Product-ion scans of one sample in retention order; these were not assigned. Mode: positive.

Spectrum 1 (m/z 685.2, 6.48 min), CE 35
[487.7,1000]

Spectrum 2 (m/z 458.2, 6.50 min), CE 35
[134.3,1000];[145.1,683];[278.0,409];[295.3,444]
[296.0,661];[413.2,645];[440.3,364]

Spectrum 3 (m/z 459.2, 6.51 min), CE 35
[345.3,1000]

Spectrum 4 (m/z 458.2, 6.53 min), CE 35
[134.1,392];[296.0,1000];[324.6,539]

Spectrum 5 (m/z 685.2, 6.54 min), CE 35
[360.0,533];[639.6,1000]

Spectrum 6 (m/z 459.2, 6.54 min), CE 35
[327.4,485];[367.2,188];[384.0,654];[441.4,1000]

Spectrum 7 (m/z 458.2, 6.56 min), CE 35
[134.2,171];[277.2,235];[324.4,162];[334.4,152]
[386.2,535];[430.2,1000]

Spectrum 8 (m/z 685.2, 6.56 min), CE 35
[325.8,207];[342.0,1000];[488.1,944];[505.1,245]

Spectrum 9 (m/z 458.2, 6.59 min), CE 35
[134.1,276];[173.2,225];[178.2,117];[217.4,182]
[360.6,101];[370.0,380];[429.3,165];[439.4,560]
[441.0,1000];[442.0,108]

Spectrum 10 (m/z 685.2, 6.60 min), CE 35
[326.0,1000];[341.2,269];[522.7,159]

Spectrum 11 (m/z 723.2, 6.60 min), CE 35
[283.1,365];[440.9,504];[516.6,1000];[559.8,363]
[560.7,571];[631.8,708];[666.0,894]

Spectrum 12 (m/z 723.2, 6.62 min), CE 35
[219.3,220];[381.3,475];[441.1,1000];[470.9,513]
[525.0,100];[543.4,145];[648.1,73];[704.3,561]

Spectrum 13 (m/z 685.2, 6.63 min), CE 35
[626.7,1000]

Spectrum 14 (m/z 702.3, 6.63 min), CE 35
[249.8,100];[527.1,1000];[642.4,417]

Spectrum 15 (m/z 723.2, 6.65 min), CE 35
[219.2,270];[320.0,75];[320.9,322];[367.5,60]
[380.9,186];[441.0,1000];[499.8,177];[543.1,68]
[551.9,309];[680.3,205]

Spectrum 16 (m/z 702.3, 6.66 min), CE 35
[424.9,1000]

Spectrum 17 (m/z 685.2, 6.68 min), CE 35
[523.0,1000]

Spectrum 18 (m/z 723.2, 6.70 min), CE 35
[320.9,248];[332.8,65];[440.7,286];[501.0,252]
[543.2,1000];[627.4,292]

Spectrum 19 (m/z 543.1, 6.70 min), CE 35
[363.1,616];[381.1,1000]

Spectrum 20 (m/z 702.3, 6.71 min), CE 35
[432.0,231];[432.8,133];[479.9,152];[502.7,110]
[563.2,173];[633.7,1000]

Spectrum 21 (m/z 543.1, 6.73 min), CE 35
[363.1,514];[381.0,1000]

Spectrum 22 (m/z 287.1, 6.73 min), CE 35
[124.3,13];[150.3,13];[168.1,132];[169.2,48]
[186.1,1000];[197.2,175];[223.2,26];[241.2,62]
[269.2,66]

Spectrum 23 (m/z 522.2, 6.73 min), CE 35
[288.7,200];[324.4,1000];[325.1,968];[341.1,148]
[342.4,471];[343.0,542];[485.7,270];[486.8,554]
[503.9,395];[504.9,315]

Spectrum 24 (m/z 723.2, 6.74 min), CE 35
[244.9,139];[380.7,271];[441.0,271];[501.0,186]
[543.0,1000];[570.8,253];[658.0,337];[666.2,133]
[680.0,323];[687.1,207]

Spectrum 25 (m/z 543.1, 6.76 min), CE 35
[219.1,12];[363.1,641];[381.1,1000]

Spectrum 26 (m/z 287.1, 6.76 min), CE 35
[124.3,13];[142.2,12];[168.1,131];[169.3,37]
[186.1,1000];[197.2,188];[223.2,25];[241.2,70]
[251.1,12];[269.2,64]

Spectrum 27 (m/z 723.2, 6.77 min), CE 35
[320.2,92];[380.4,93];[440.8,144];[485.8,26]
[542.9,1000];[555.2,38];[657.5,73];[660.1,140]
[666.9,63];[705.1,287]

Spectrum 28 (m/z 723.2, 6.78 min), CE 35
[320.6,33];[381.2,69];[440.8,547];[543.0,1000]
[606.3,51];[660.5,66];[665.9,156];[669.3,47]
[680.3,114];[705.0,23]

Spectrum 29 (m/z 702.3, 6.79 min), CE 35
[479.9,654];[529.3,573];[540.0,408];[541.2,928]
[570.2,171];[658.3,1000];[684.1,769]

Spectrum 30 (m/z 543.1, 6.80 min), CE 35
[363.1,568];[381.1,1000]

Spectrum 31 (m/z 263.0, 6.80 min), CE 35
[102.2,44];[130.2,113];[145.3,125];[147.1,46]
[148.2,149];[199.2,60];[217.1,524];[227.1,284]
[228.1,217];[245.0,1000]

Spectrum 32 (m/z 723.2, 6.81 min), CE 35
[380.9,311];[440.9,1000];[500.8,75];[541.2,406]
[542.9,537];[552.2,235];[595.0,190];[690.7,189]
[700.4,309];[705.0,340]

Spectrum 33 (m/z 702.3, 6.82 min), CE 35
[207.3,1000];[456.1,810];[658.3,621]

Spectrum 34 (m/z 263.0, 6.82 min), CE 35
[88.4,54];[130.3,250];[145.3,50];[148.0,209]
[172.1,35];[217.1,747];[227.1,255];[228.1,255]
[244.0,38];[245.1,1000]

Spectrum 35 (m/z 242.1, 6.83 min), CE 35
[110.2,11];[156.1,14];[180.2,14];[185.0,17]
[189.1,152];[198.3,33];[206.0,57];[207.0,116]
[224.1,1000];[224.9,410]

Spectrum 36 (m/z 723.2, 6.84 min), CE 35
[441.2,568];[513.0,693];[555.0,926];[584.8,466]
[603.0,542];[607.1,359];[677.6,448];[685.6,374]
[705.2,892];[713.9,1000]

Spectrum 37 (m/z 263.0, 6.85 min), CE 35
[102.2,46];[130.2,162];[145.4,46];[148.1,164]
[199.0,48];[217.1,731];[227.0,180];[228.1,212]
[244.3,92];[245.0,1000]

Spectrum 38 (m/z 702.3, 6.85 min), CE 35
[206.2,429];[301.0,1000];[352.6,338];[419.7,542]
[473.1,487];[554.3,425];[683.7,555]

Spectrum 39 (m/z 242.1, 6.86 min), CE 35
[156.2,21];[180.1,17];[189.1,155];[196.2,16]
[198.2,34];[206.5,94];[207.1,118];[224.0,1000]
[224.9,550];[233.3,19]

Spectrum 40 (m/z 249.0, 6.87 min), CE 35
[115.1,430];[117.0,102];[172.7,481];[173.3,1000]
[175.0,150];[185.2,92];[191.8,96];[213.1,63]
[230.8,419];[231.9,126]

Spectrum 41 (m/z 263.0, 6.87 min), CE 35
[130.1,75];[134.2,63];[148.1,91];[199.1,49]
[210.0,51];[217.1,500];[227.0,246];[228.1,219]
[245.1,1000];[246.2,44]

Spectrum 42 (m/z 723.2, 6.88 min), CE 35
[296.9,298];[380.5,454];[500.0,244];[513.1,1000]
[513.7,251];[582.5,409];[617.3,275];[671.3,557]
[680.6,327];[705.1,825]

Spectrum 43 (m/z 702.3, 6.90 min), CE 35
[312.9,21];[416.8,28];[438.3,30];[480.0,18]
[562.0,67];[569.6,20];[574.4,29];[579.9,1000]
[684.1,38];[685.4,18]

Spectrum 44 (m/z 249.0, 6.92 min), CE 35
[115.0,115];[120.3,208];[173.1,386];[212.2,230]
[213.1,218];[219.2,434];[230.3,264];[231.2,852]
[232.1,1000];[240.2,288]

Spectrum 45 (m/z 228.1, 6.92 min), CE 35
[136.3,58];[150.3,107];[164.2,74];[168.2,117]
[182.1,508];[192.2,174];[196.9,59];[200.1,158]
[210.2,1000];[211.2,253]

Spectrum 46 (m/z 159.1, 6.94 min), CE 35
[102.3,187];[103.5,109];[113.1,112];[115.0,109]
[117.1,343];[127.3,368];[130.0,54];[141.1,1000]
[144.1,182]

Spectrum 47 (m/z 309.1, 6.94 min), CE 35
[145.1,26];[162.1,276];[163.1,272];[179.1,1000]
[180.1,977];[233.1,105];[234.1,247];[273.2,30]
[291.1,109];[292.1,38]

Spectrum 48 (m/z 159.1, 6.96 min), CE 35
[55.2,47];[69.5,34];[71.0,36];[108.8,111]
[112.2,71];[116.3,37];[117.4,138];[127.2,121]
[131.2,73];[141.2,1000]

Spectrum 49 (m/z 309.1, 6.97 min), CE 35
[144.1,39];[162.0,256];[163.2,240];[179.1,941]
[180.2,1000];[233.3,87];[234.2,225];[273.2,29]
[291.1,85];[292.2,29]

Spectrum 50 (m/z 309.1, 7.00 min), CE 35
[145.1,30];[162.1,287];[163.2,293];[179.1,1000]
[180.1,950];[233.1,77];[234.1,252];[273.2,26]
[291.2,103];[292.1,28]

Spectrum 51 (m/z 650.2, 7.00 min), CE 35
[302.3,245];[376.9,280];[398.3,284];[422.3,656]
[513.1,345];[522.0,326];[531.0,1000];[558.7,429]
[615.3,447];[632.1,726]

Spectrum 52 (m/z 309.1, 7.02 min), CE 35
[144.1,28];[145.2,28];[162.1,266];[163.2,252]
[179.1,832];[180.1,1000];[233.1,70];[234.1,242]
[291.1,100];[292.1,27]

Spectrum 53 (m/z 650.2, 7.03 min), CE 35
[204.1,702];[245.2,407];[260.1,422];[288.5,409]
[343.3,393];[488.1,422];[513.2,1000];[518.0,391]
[613.4,448];[632.4,591]

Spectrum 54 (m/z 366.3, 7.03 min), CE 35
[173.2,75];[179.1,38];[204.2,61];[220.0,60]
[233.1,43];[237.2,229];[249.1,1000];[278.6,37]
[306.1,49];[348.1,97]

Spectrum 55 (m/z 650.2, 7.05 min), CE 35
[343.9,155];[415.7,141];[422.3,298];[478.3,189]
[488.2,339];[500.9,121];[531.2,144];[553.2,209]
[614.2,189];[632.2,1000]

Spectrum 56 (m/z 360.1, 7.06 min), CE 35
[213.1,238];[245.2,127];[324.1,244];[324.8,700]
[328.1,271];[331.1,144];[342.2,485];[342.9,553]
[345.0,1000];[346.1,721]

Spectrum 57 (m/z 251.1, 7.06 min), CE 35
[84.3,11];[105.1,17];[122.1,1000];[130.1,147]
[188.1,42];[205.0,16];[233.1,85];[234.1,219]

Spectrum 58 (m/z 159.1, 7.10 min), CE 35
[97.2,15];[99.2,15];[102.3,17];[103.3,11]
[116.1,26];[117.3,18];[127.2,38];[131.3,19]
[136.1,33];[141.1,1000]

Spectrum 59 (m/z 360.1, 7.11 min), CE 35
[270.2,99];[288.9,119];[306.6,92];[323.9,143]
[324.7,1000];[328.2,148];[342.1,321];[342.9,737]
[345.1,628];[346.1,527]

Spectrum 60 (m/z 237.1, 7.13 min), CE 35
[86.3,1000];[87.3,522];[88.4,11];[118.2,57]
[119.3,33];[151.3,12];[166.1,131];[167.2,16]
[204.9,35];[219.1,33]

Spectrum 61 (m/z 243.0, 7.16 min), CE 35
[168.1,42];[176.4,63];[177.3,47];[178.2,51]
[186.1,158];[197.0,1000];[215.1,69];[220.0,39]
[224.2,81];[225.1,754]

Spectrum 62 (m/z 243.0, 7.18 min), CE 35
[109.2,30];[153.2,34];[171.2,27];[177.3,64]
[178.1,26];[186.1,37];[197.1,1000];[214.4,28]
[215.2,32];[225.1,866]

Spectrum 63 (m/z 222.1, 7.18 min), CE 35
[113.1,100];[152.3,37];[169.1,122];[182.6,11]
[185.2,15];[186.3,222];[187.0,1000];[203.6,38]
[204.2,104];[205.0,115]

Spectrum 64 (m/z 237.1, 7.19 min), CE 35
[86.3,1000];[87.3,615];[88.2,21];[118.3,72]
[119.3,81];[166.2,125];[186.9,26];[204.2,18]
[205.0,81];[219.2,25]

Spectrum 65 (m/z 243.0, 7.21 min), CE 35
[109.3,29];[167.9,52];[177.0,86];[178.3,28]
[186.0,82];[190.2,41];[197.1,905];[215.2,55]
[225.1,1000];[234.2,29]

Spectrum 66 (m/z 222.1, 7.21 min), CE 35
[113.3,101];[152.2,51];[169.1,115];[185.2,26]
[186.4,209];[187.0,1000];[204.2,124];[205.0,151]

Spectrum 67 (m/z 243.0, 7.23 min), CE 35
[109.3,68];[140.0,56];[168.1,48];[177.0,58]
[178.2,46];[186.2,144];[197.1,1000];[214.9,50]
[220.3,79];[225.0,742]

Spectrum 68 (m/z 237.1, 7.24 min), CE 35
[86.3,1000];[87.3,676];[118.3,61];[119.3,63]
[151.2,23];[166.2,178];[186.9,31];[204.2,35]
[205.0,83];[219.2,32]

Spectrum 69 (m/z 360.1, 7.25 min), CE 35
[288.5,130];[306.5,83];[323.8,123];[324.8,921]
[328.2,359];[331.0,183];[342.0,92];[342.8,587]
[345.1,957];[346.0,1000]

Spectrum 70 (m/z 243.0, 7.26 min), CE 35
[109.2,119];[177.1,48];[183.3,36];[186.1,109]
[197.1,1000];[214.5,33];[215.1,37];[220.2,29]
[225.1,804];[236.9,33]

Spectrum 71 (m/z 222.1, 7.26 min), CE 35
[113.1,111];[143.2,15];[152.2,42];[154.2,11]
[169.1,91];[184.9,18];[186.8,1000];[204.0,92]
[204.9,142]

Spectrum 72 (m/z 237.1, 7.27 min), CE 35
[86.3,1000];[87.3,600];[118.3,92];[119.2,77]
[120.3,16];[151.3,17];[166.2,168];[167.3,16]
[204.8,56];[219.1,28]

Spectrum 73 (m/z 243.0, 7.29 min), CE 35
[109.2,82];[140.2,47];[156.3,35];[169.2,31]
[177.3,46];[179.3,26];[186.2,124];[197.2,1000]
[215.1,59];[225.0,896]

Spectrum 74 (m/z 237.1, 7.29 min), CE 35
[86.3,1000];[87.3,657];[88.4,19];[118.2,51]
[119.3,65];[120.4,21];[166.2,140];[191.2,24]
[204.8,39];[219.0,25]

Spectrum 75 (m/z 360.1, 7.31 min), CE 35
[180.2,86];[276.1,63];[288.8,250];[306.8,127]
[324.7,1000];[328.2,200];[331.0,144];[342.7,689]
[345.0,928];[346.2,644]

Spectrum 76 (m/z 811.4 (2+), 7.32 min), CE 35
[666.3,197];[680.2,517];[681.0,170];[722.7,150]
[736.8,1000];[737.4,304];[788.3,203];[793.6,96]
[1164.6,127];[1165.5,158]

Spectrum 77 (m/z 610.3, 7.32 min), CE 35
[195.1,193];[366.3,126];[368.3,124];[397.2,824]
[398.2,894];[436.2,134];[437.2,110];[448.2,1000]
[449.2,892];[578.3,336]

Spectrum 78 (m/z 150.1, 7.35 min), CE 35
[102.3,10];[104.2,336];[133.1,1000]

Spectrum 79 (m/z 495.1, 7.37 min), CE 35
[273.1,712];[315.1,377];[319.1,644];[333.0,623]
[349.1,578];[361.1,1000];[367.3,215];[420.1,217]
[478.0,188];[482.9,428]

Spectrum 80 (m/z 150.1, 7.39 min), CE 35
[104.2,332];[133.2,1000]

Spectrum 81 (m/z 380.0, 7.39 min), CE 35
[311.9,1000]

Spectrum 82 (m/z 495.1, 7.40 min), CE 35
[240.4,252];[315.0,147];[333.1,446];[349.1,278]
[361.1,1000];[397.0,166];[415.1,159];[421.5,157]
[435.1,179];[476.8,376]

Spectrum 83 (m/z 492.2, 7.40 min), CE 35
[150.2,1000];[272.1,16];[321.3,22];[341.1,15]
[346.1,16];[393.2,38];[395.9,14];[402.2,92]
[417.2,34];[431.2,29]

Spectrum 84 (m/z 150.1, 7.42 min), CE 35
[104.2,321];[133.1,1000]

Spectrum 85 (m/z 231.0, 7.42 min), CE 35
[71.4,126];[155.4,217];[184.2,130];[185.4,465]
[188.4,130];[199.3,179];[202.7,450];[212.4,684]
[213.2,1000];[214.1,273]

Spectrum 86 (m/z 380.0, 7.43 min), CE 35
[311.9,1000]

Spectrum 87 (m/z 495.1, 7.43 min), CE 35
[207.1,146];[280.9,235];[303.1,566];[315.0,467]
[333.0,1000];[361.1,607];[395.1,184];[397.1,385]
[399.0,183];[477.0,676]

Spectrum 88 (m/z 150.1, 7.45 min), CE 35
[102.2,12];[104.2,311];[133.1,1000]

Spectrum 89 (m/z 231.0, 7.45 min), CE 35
[102.6,213];[132.2,359];[145.4,308];[159.4,476]
[184.2,678];[185.3,484];[186.1,389];[208.1,883]
[213.3,453];[214.3,1000]

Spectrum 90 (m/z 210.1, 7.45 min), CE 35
[175.0,60];[192.9,1000]

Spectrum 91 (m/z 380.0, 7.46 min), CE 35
[311.9,1000]

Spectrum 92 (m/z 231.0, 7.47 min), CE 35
[117.6,719];[164.4,174];[185.2,218];[187.2,922]
[207.7,786];[213.1,1000];[213.9,654];[231.1,390]

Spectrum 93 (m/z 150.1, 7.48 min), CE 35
[102.3,11];[104.2,302];[133.1,1000]

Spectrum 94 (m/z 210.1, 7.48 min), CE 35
[175.1,58];[192.9,1000]

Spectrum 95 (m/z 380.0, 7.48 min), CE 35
[311.9,1000]

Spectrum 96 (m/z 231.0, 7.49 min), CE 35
[124.4,723];[131.4,167];[142.4,639];[143.3,105]
[149.1,564];[168.9,329];[173.3,163];[184.2,118]
[213.3,1000];[214.2,312]

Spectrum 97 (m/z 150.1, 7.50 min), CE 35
[102.3,12];[104.3,326];[133.1,1000]

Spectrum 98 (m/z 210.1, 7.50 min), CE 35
[175.0,67];[192.9,1000]

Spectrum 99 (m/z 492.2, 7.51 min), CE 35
[150.2,1000];[195.0,12];[312.0,17];[329.7,16]
[402.0,17];[456.4,27];[460.1,12];[470.4,15]

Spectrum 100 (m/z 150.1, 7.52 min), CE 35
[102.3,13];[104.3,329];[133.1,1000]

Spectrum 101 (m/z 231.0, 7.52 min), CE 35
[125.3,250];[139.4,532];[168.9,145];[171.2,602]
[184.2,294];[185.2,191];[187.1,172];[198.9,476]
[203.2,456];[213.5,1000]

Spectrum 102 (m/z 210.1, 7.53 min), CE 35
[175.1,59];[192.9,1000]

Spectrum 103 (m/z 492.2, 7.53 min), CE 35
[150.1,1000];[208.3,11];[253.2,14];[293.9,11]
[311.8,10];[313.1,11];[376.2,14];[393.2,11]
[402.0,19];[474.1,21]

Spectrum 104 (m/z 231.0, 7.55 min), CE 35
[99.4,520];[101.4,342];[109.2,1000];[132.3,517]
[141.2,588];[161.2,293];[175.1,222];[184.9,354]
[213.1,701];[214.2,965]

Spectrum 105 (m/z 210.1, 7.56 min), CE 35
[175.0,64];[192.9,1000]

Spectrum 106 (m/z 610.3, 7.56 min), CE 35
[195.1,162];[365.2,105];[366.2,122];[369.2,100]
[397.3,652];[398.3,983];[436.2,130];[448.2,683]
[449.2,1000];[578.2,362]

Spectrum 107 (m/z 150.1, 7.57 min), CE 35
[56.4,13];[102.1,11];[104.2,306];[133.1,1000]

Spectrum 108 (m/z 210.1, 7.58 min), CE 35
[175.1,74];[192.9,1000]

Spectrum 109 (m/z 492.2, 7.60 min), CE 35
[148.1,24];[150.2,1000];[325.1,10];[341.1,20]
[345.2,28];[395.6,17];[399.3,14];[402.1,27]
[447.8,31]

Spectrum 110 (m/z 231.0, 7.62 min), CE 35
[115.2,377];[159.2,212];[187.0,415];[188.9,1000]
[194.3,631];[203.2,130];[212.5,199];[213.3,281]
[214.3,308]

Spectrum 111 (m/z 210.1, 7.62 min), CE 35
[175.1,65];[193.0,1000]

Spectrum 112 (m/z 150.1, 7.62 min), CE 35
[104.2,327];[133.1,1000]

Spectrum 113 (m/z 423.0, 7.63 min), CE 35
[231.1,57];[298.9,28];[317.0,66];[318.9,13]
[327.1,109];[343.2,15];[348.0,13];[361.1,76]
[387.0,33];[405.0,1000]

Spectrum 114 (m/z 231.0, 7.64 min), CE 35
[87.4,335];[97.0,222];[123.5,167];[171.4,224]
[184.4,593];[185.2,678];[186.8,494];[202.9,342]
[213.1,866];[214.3,1000]

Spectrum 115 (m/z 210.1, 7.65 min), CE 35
[175.1,59];[192.9,1000]

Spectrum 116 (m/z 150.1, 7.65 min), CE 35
[104.2,306];[133.1,1000]

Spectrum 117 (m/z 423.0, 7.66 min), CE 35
[231.0,64];[291.0,14];[298.9,12];[317.0,82]
[318.8,13];[327.1,69];[342.9,23];[361.0,76]
[387.1,20];[404.9,1000]

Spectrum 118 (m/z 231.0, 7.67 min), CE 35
[75.2,102];[107.5,119];[140.1,118];[170.2,69]
[175.2,108];[176.4,123];[184.4,339];[199.2,269]
[212.3,226];[213.3,1000]

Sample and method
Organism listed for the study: Spinacia oleracea
Instrument: LTQ-FT (Thermo Fisher Scientific)
This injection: tissue: leaf; cultivar: Kanaji; organism: Spinacia oleracea
Data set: Comparison of leaf metabolites among spinach varieties
